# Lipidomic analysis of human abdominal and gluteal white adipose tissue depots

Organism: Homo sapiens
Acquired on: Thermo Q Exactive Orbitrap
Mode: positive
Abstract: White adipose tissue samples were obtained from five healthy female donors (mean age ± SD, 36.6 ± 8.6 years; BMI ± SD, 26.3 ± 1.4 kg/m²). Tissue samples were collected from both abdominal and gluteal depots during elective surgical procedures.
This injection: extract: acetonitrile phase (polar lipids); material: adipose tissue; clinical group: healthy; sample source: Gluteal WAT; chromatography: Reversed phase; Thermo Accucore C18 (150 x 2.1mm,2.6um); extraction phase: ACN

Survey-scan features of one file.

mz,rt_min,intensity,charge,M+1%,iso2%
460.294,25.23,5.0e4,-,-,-
329.160,25.23,4.6e4,-,-,-
347.316,25.23,4.6e4,-,-,-
303.290,25.23,4.3e4,-,-,-
409.373,25.23,4.2e4,-,-,-
685.494,25.27,5.2e4,-,-,-
271.116,25.27,4.7e4,-,-,-
296.231,25.27,4.6e4,-,-,-
300.218,25.31,5.2e4,-,-,-
888.767,25.31,5.1e4,-,-,-
307.191,25.31,5.1e4,-,-,-
852.731,25.31,4.7e4,-,-,-
413.239,25.31,4.2e4,-,-,-
548.348,25.31,4.1e4,-,-,-
516.392,25.36,5.2e4,-,-,-
684.614,25.36,5.1e4,-,-,-
810.752,25.36,4.8e4,-,-,-
291.872,25.36,4.5e4,-,-,-
838.840,25.45,1.9e5,-,-,-
420.969,25.45,6.3e4,-,-,-
886.768,25.45,5.7e4,-,-,-
537.168,25.45,5.3e4,-,-,-
456.318,25.45,4.8e4,-,-,-
408.918,25.49,5.3e4,-,-,-
325.238,25.49,4.7e4,-,-,-
350.064,25.49,4.2e4,-,-,-
369.429,25.49,4.1e4,-,-,-
406.954,25.54,6.4e4,-,-,-
837.737,25.54,5.1e4,-,-,-
770.853,25.62,2.3e5,-,-,-
845.801,25.62,6.5e4,-,-,-
528.913,25.62,5.8e4,-,-,-
260.950,25.62,5.7e4,-,-,-
325.201,25.62,5.2e4,-,-,-
567.894,25.67,9.1e4,-,-,-
761.222,25.67,4.9e4,-,-,-
879.748,25.71,5.7e4,-,-,-
267.121,25.71,5.4e4,-,-,-
726.626,25.71,4.8e4,-,-,-
888.767,25.76,5.1e4,-,-,-
855.743,25.76,4.6e4,-,-,-
701.796,25.76,4.2e4,-,-,-
357.204,25.80,4.5e4,-,-,-
353.231,25.80,4.3e4,-,-,-
964.786,25.85,7.1e4,-,-,-
624.932,25.85,5.1e4,-,-,-
478.928,25.85,4.8e4,-,-,-
312.254,25.89,5.3e4,-,-,-
270.316,25.89,5.1e4,-,-,-
281.212,25.89,4.9e4,-,-,-
476.331,25.89,4.4e4,-,-,-
301.294,25.89,4.4e4,-,-,-
450.897,25.98,6.3e4,-,-,-
674.776,26.02,6.5e4,-,-,-
830.809,26.02,5.5e4,-,-,-
391.342,26.02,5.2e4,-,-,-
299.147,26.02,5.1e4,-,-,-
341.233,26.02,4.8e4,-,-,-
296.231,26.02,4.5e4,-,-,-
577.520,26.02,4.2e4,-,-,-
891.786,26.07,5.5e4,-,-,-
325.272,26.07,5.1e4,-,-,-
908.793,26.07,5.1e4,-,-,-
742.763,26.07,4.7e4,-,-,-
446.348,26.07,4.0e4,-,-,-
767.786,26.11,6.0e4,-,-,-
252.204,26.11,4.8e4,-,-,-
342.265,26.11,4.8e4,-,-,-
740.766,26.11,4.4e4,-,-,-
557.865,26.16,5.5e4,-,-,-
475.416,26.16,5.5e4,-,-,-
369.430,26.16,4.3e4,-,-,-
896.798,26.24,1.1e5,-,-,-
820.780,26.24,6.2e4,-,-,-
810.719,26.24,4.9e4,-,-,-
413.238,26.24,4.2e4,-,-,-
625.852,26.29,5.5e4,-,-,-
298.203,26.33,4.5e4,-,-,-
266.174,26.38,4.7e4,-,-,-
450.897,26.47,5.4e4,-,-,-
392.938,26.47,5.0e4,-,-,-
660.292,26.47,4.9e4,-,-,-
684.614,26.47,4.6e4,-,-,-
532.386,26.47,4.3e4,-,-,-
325.201,26.51,5.1e4,-,-,-
305.173,26.51,5.0e4,-,-,-
267.233,26.60,5.9e4,-,-,-
767.786,26.60,5.6e4,-,-,-
272.223,26.60,5.1e4,-,-,-
613.561,26.60,4.6e4,-,-,-
300.218,26.60,4.3e4,-,-,-
413.239,26.60,4.0e4,-,-,-
402.359,26.64,6.2e4,-,-,-
464.913,26.64,5.9e4,-,-,-
879.822,26.64,5.3e4,-,-,-
461.365,26.64,4.8e4,-,-,-
516.391,26.69,4.8e4,-,-,-
326.233,26.69,4.2e4,-,-,-
485.807,26.73,4.1e4,-,-,-
834.243,26.77,4.7e4,-,-,-
